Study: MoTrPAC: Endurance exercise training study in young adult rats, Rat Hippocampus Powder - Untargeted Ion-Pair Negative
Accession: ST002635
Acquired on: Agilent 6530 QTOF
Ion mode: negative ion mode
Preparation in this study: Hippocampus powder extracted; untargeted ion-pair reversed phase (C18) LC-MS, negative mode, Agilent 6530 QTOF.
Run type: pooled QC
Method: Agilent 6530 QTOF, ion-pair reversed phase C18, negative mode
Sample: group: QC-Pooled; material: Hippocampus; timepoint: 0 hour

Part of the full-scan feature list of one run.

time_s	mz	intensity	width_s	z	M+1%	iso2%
718	509.190	1.1e3	11	-	-	-
718	131.945	9.6e2	24	-	-	-
718	276.993	9.4e2	12	-	-	-
719	1166.696	1.4e3	29	-	-	-
719	343.261	9.1e2	10	-	-	-
720	911.765	1.7e3	20	-	-	-
721	808.599	1.0e3	32	-	-	-
722	996.741	1.5e3	34	-	-	-
724	656.831	1.8e3	25	-	-	-
725	1081.719	1.5e3	28	-	-	-
726	432.272	1.9e3	10	-	-	-
726	826.787	1.5e3	33	-	-	-
727	433.275	1.1e3	6	-	-	-
728	1141.343	2.6e3	6	1	58	43
728	486.877	1.1e3	14	-	-	-
729	1163.322	1.4e3	7	1	72	-
729	400.326	1.0e3	5	-	-	-
731	595.995	1.1e3	8	-	-	-
731	554.007	9.3e2	17	-	-	-
731	593.019	9.2e2	8	-	-	-
732	469.029	1.4e3	15	-	-	-
732	551.031	1.3e3	7	-	-	-
733	709.021	1.2e3	10	-	-	-
735	627.019	1.6e3	14	-	-	-
735	507.976	1.3e3	15	-	-	-
735	327.195	1.1e3	20	-	-	-
735	217.004	9.7e2	13	-	-	-
735	427.354	9.0e2	9	-	-	-
736	671.981	1.1e3	25	-	-	-
736	730.619	1.0e3	25	1	59	-
737	547.989	1.9e3	9	-	-	-
737	621.003	1.6e3	9	-	-	-
737	583.963	1.3e3	5	-	-	-
737	669.010	9.6e2	26	-	-	-
737	638.978	9.1e2	6	-	-	-
738	225.926	3.2e3	14	-	-	-
738	629.994	1.4e3	15	-	-	-
738	539.001	1.3e3	9	-	-	-
738	465.988	1.2e3	13	-	-	-
739	310.903	1.4e3	5	-	-	-
739	430.329	1.4e3	7	-	-	-
739	735.792	1.0e3	9	-	-	-
739	550.965	9.7e2	16	-	-	-
739	662.991	9.3e2	12	-	-	-
741	545.016	2.0e3	14	-	-	-
741	587.005	1.8e3	22	-	-	-
741	589.979	1.6e3	16	-	-	-
741	143.991	1.1e3	8	-	-	-
741	703.005	9.6e2	8	-	-	-
742	505.000	1.5e3	19	-	-	-
742	381.009	1.3e3	12	-	-	-
742	422.998	1.2e3	15	-	-	-
743	463.013	2.4e3	17	-	-	-
746	469.029	1.2e3	45	-	-	-
747	1009.105	9.2e2	10	-	-	-
748	414.263	2.0e3	8	1	39	-
748	933.455	1.0e3	7	1	46	-
748	924.125	9.9e2	9	-	-	-
749	911.474	2.4e3	7	1	54	-
750	308.999	9.4e2	11	-	-	-
752	667.624	9.7e2	7	-	-	-
753	294.983	2.0e3	3	-	-	-
762	231.944	1.6e3	9	-	-	-
764	820.769	1.0e3	15	-	-	-
765	669.033	1.2e3	7	-	-	-
765	112.986	1.1e3	19	-	-	-
765	627.033	1.1e3	15	1	49	-
766	595.024	9.1e2	12	-	-	-
767	775.047	9.5e2	14	-	-	-
768	559.032	9.1e2	15	-	-	-
770	805.987	2.3e3	6	-	-	-
770	143.991	1.1e3	7	-	-	-
770	940.008	9.9e2	9	-	-	-
771	445.187	1.3e3	7	-	-	-
771	797.042	9.2e2	8	-	-	-
772	425.339	1.7e3	9	-	-	-
773	695.019	1.3e3	10	-	-	-
773	683.029	1.3e3	10	-	-	-
773	823.050	1.0e3	10	-	-	-
773	817.031	9.2e2	5	-	-	-
775	401.339	1.2e3	18	-	-	-
775	733.043	1.2e3	5	-	-	-
775	621.030	9.9e2	10	-	-	-
775	587.017	9.9e2	22	-	-	-
775	771.035	9.5e2	6	-	-	-
776	711.039	1.2e3	13	-	-	-
777	689.031	1.2e3	15	-	-	-
777	739.023	1.1e3	10	-	-	-
777	757.030	1.0e3	11	-	-	-
777	589.048	1.0e3	19	-	-	-
778	551.030	1.2e3	49	-	-	-
778	636.013	9.9e2	23	-	-	-
778	607.036	9.9e2	6	-	-	-
778	642.043	9.2e2	7	-	-	-
779	703.036	1.5e3	10	-	-	-
779	678.003	1.0e3	7	-	-	-
779	655.045	9.9e2	11	-	-	-
780	795.029	1.2e3	6	-	-	-
780	735.038	1.1e3	18	-	-	-
780	555.353	9.2e2	8	-	-	-
